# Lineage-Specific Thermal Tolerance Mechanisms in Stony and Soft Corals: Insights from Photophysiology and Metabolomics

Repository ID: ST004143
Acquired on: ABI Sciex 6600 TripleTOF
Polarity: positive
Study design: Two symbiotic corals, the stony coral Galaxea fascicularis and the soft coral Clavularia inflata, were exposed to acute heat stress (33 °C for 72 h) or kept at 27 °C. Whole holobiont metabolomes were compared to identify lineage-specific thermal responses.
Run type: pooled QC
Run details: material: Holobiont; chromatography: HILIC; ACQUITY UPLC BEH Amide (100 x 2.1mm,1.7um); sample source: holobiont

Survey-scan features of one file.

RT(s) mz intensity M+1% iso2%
35 162.055 7.4e6 - -
35 142.050 6.0e6 - -
35 157.049 5.2e6 - -
35 140.071 4.2e6 - -
35 155.085 4.0e6 - -
36 244.081 1.2e7 - -
36 769.277 1.1e7 - -
36 326.123 8.8e6 - -
36 198.076 8.5e6 - -
36 470.177 7.3e6 - -
36 269.226 4.7e6 - -
36 170.045 4.5e6 - -
36 679.247 3.0e6 - -
37 641.239 1.6e7 - -
37 450.187 1.3e7 - -
37 448.171 1.2e7 - -
37 194.045 1.2e7 - -
37 338.252 1.0e7 - -
37 214.071 8.6e6 - -
37 434.156 1.2e7 - -
37 321.108 1.1e7 - -
37 251.066 1.1e7 - -
37 556.290 1.0e7 - -
37 364.150 7.5e6 - -
37 549.249 6.1e6 - -
38 402.187 1.5e7 - -
38 294.097 1.5e7 - -
38 396.139 1.3e7 - -
38 459.210 1.3e7 - -
38 245.056 1.3e7 - -
38 564.159 1.2e7 - -
38 525.220 1.1e7 - -
38 249.087 1.0e7 - -
38 479.166 9.4e6 - -
38 217.061 9.0e6 - -
39 539.235 9.5e6 - -
39 614.220 8.1e6 - -
39 201.030 8.0e6 - -
39 443.166 7.5e6 - -
39 450.151 4.8e6 - -
39 395.315 1.6e7 - -
39 458.213 1.6e7 - -
39 355.114 1.5e7 - -
39 381.300 1.5e7 - -
39 404.166 1.5e7 - -
39 387.140 1.5e7 - -
39 512.188 1.4e7 - -
39 718.531 1.4e7 - -
39 414.150 1.4e7 - -
39 429.151 1.4e7 - -
39 439.321 1.4e7 37 -
39 175.050 1.4e7 - -
39 187.014 1.4e7 - -
39 263.066 1.3e7 - -
39 219.040 1.3e7 - -
39 167.045 1.3e7 - -
39 350.134 1.3e7 - -
39 166.013 1.3e7 - -
39 231.040 1.2e7 - -
39 291.061 1.2e7 - -
39 321.242 1.2e7 - -
39 263.103 1.2e7 - -
39 261.087 1.2e7 - -
39 239.066 1.1e7 - -
39 189.030 1.1e7 - -
39 266.114 1.1e7 - -
39 203.045 1.1e7 - -
39 487.157 1.1e7 - -
39 496.157 1.1e7 - -
39 468.162 1.0e7 - -
39 293.077 9.9e6 - -
39 281.113 9.9e6 - -
39 482.177 9.8e6 - -
39 347.258 9.6e6 - -
39 339.120 8.7e6 - -
39 471.161 8.1e6 - -
39 500.361 8.0e6 - -
39 554.199 7.6e6 - -
39 205.061 7.5e6 - -
39 357.129 7.2e6 - -
39 173.035 7.1e6 - -
39 284.124 7.0e6 - -
39 159.117 6.7e6 - -
39 712.269 6.7e6 - -
39 193.061 6.3e6 - -
39 300.108 5.9e6 - -
39 203.082 5.8e6 - -
39 203.179 5.8e6 - -
39 297.108 5.7e6 - -
39 496.193 5.0e6 - -
39 413.168 4.9e6 - -
39 393.127 4.8e6 - -
39 207.076 4.2e6 - -
39 546.270 3.8e6 - -
40 335.258 1.5e7 - -
40 593.276 1.4e7 - -
40 359.258 1.3e7 - -
40 528.259 1.3e7 - -
40 195.076 8.6e6 - -
40 762.557 8.0e6 - -
